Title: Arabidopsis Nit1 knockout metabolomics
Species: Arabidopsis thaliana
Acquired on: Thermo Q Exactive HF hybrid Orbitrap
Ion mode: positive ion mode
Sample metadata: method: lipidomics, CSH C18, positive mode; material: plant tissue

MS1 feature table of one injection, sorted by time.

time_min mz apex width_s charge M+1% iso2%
11.04 839.7054 5.0e5 4 1 62 -
11.04 369.3524 4.3e5 4 1 32 -
11.04 463.4302 4.2e5 4 - - -
11.04 395.3677 4.1e5 4 - - -
11.04 327.3049 4.5e5 4 - - -
11.05 214.0804 1.5e6 10 - - -
11.09 214.1019 1.3e6 14 - - -
11.12 908.8231 5.0e5 4 1 73 -
11.13 214.1463 4.3e5 8 - - -
11.14 1025.8312 1.8e6 8 1 76 -
11.14 1020.8759 3.6e6 8 1 73 29
11.14 824.7347 1.2e6 4 - - -
11.14 747.6090 1.0e6 7 1 57 18
11.14 562.5357 9.4e5 4 1 46 -
11.14 327.3048 5.6e5 4 - - -
11.14 1090.9520 5.1e5 5 1 49 42
11.16 141.0006 4.1e6 19 - - -
11.18 150.0269 4.1e6 3 - - -
11.18 323.1970 6.4e5 13 - - -
11.18 352.2488 6.1e5 100 - - -
11.18 214.0708 4.3e5 17 - - -
11.18 135.0840 3.9e5 12 - - -
11.18 149.0167 3.8e5 24 - - -
11.18 214.0344 3.8e5 11 - - -
11.22 579.2935 5.5e5 6 1 33 -
11.22 338.3421 5.4e5 12 1 13 -
11.22 1027.8377 4.9e5 7 1 37 -
11.22 371.2410 4.3e5 12 - - -
11.22 317.1152 8.5e5 7 1 22 -
11.23 163.1331 1.8e6 15 - - -
11.24 214.1003 1.3e6 27 - - -
11.24 214.1481 3.9e5 4 - - -
11.24 151.0277 3.8e5 30 - - -
11.24 121.0286 3.7e5 31 - - -
11.25 214.0804 1.3e6 5 - - -
11.25 149.0180 3.8e5 5 - - -
11.28 727.6377 3.9e6 4 1 58 15
11.29 1006.8965 7.8e5 3 1 79 35
11.33 131.1625 2.6e6 7 - - -
11.33 369.3531 4.4e5 5 1 33 -
11.34 130.1615 3.9e5 15 - - -
11.34 214.0311 3.9e5 11 - - -
11.35 236.0724 2.0e6 21 - - -
11.35 214.0742 7.5e5 43 - - -
11.35 216.0948 1.1e6 136 - - -
11.36 187.0578 8.5e5 138 - - -
11.36 214.1488 4.5e5 3 - - -
11.38 858.8074 6.7e5 4 1 63 -
11.38 279.1775 5.6e5 137 - - -
11.40 150.0269 3.8e6 6 - - -
11.40 149.0195 6.7e5 2 - - -
11.40 910.8392 6.3e5 4 1 62 26
11.42 191.0706 1.1e6 9 - - -
11.43 545.5090 1.1e6 4 1 55 6
11.43 846.8073 9.7e5 4 1 63 16
11.43 851.7627 5.7e5 4 1 75 14
11.44 144.1749 7.8e5 58 - - -
11.46 131.1625 2.7e6 6 - - -
11.46 214.0709 3.7e5 9 - - -
11.48 142.0042 3.7e5 12 - - -
11.49 216.9230 1.1e6 138 - - -
11.49 976.8855 5.4e5 4 1 87 46
11.51 214.1091 3.8e5 15 - - -
11.52 880.8346 4.0e5 4 1 63 -
11.53 545.5093 9.7e5 4 1 42 6
11.55 214.1021 1.5e6 21 - - -
11.55 130.1625 4.2e5 14 - - -
11.57 131.1626 2.8e6 6 - - -
11.57 243.2111 4.4e5 3 - - -
11.57 214.0313 4.4e5 7 - - -
11.59 214.0804 1.5e6 17 - - -
11.59 131.1626 2.9e6 11 - - -
11.60 150.0269 4.0e6 9 - - -
11.61 279.1451 5.0e5 37 - - -
11.61 886.8371 3.6e5 2 1 40 -
11.62 380.2799 9.7e5 116 - - -
11.62 492.4052 5.3e5 45 - - -
11.62 1058.9990 3.9e5 4 1 90 48
11.62 367.2678 1.1e6 95 - - -
11.63 283.2747 4.1e5 4 - - -
11.64 447.3475 5.7e5 9 - - -
11.65 147.1170 3.1e6 2 - - -
11.65 135.1169 2.7e6 2 - - -
11.65 732.6628 7.8e5 6 - - -
11.65 746.6308 6.7e5 8 - - -
11.66 367.3370 6.4e5 4 - - -
11.66 249.2580 5.8e5 3 - - -
11.66 580.6401 5.1e5 3 - - -
11.66 125.7355 4.8e5 2 - - -
11.66 181.1761 3.1e6 4 2 13 -
11.66 219.2111 2.5e6 5 - - -
11.66 313.2893 2.0e6 3 - - -
11.66 205.1955 1.7e6 4 1 19 -
11.66 201.1640 1.4e6 2 - - -
11.66 360.8249 9.2e5 3 - - -
11.66 751.7083 8.8e5 5 - - -
11.66 261.2582 8.4e5 3 - - -
11.66 737.6959 7.6e5 3 - - -
11.67 257.2266 4.2e6 4 1 20 -
11.67 707.6722 3.3e6 3 1 72 32
